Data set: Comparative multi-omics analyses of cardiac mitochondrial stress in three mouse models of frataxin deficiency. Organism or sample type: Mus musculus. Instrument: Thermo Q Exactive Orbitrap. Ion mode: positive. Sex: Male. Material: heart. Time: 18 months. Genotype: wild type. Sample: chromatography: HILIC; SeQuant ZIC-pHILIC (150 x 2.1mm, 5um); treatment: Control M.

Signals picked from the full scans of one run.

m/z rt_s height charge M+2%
175.144 836 1.9e5 - -
832.241 837 3.0e4 - -
192.050 837 3.0e4 - -
604.105 841 1.3e5 1 -
556.138 841 6.2e4 - -
259.961 841 5.7e4 - -
238.038 843 3.9e4 - -
196.097 843 2.8e4 - -
155.010 843 2.6e4 - -
142.948 844 2.6e5 - -
114.070 844 2.9e4 - -
123.060 845 2.7e4 - -
277.103 847 4.4e4 - -
74.118 847 2.5e4 - -
590.090 848 5.5e4 - -
288.228 848 5.2e4 - -
333.169 848 4.4e4 - -
787.041 848 2.7e4 - -
711.048 849 6.2e4 - -
444.032 849 4.4e4 - -
305.098 849 3.5e4 - -
689.066 851 2.4e5 - -
74.119 851 4.4e4 - -
243.983 851 3.0e4 - -
158.118 852 4.2e4 - -
292.204 852 2.9e4 - -
207.639 852 2.8e4 - -
705.031 853 2.8e4 - -
690.069 855 5.2e4 - -
213.121 855 4.2e4 - -
663.143 855 3.1e4 - -
370.053 855 3.0e4 - -
263.088 856 7.0e4 - -
134.045 857 1.4e5 - -
143.118 857 6.3e4 - -
242.161 857 5.7e4 - -
157.170 857 3.3e4 - -
164.930 859 1.0e5 - -
75.055 859 3.3e4 - -
127.061 859 2.6e4 - -
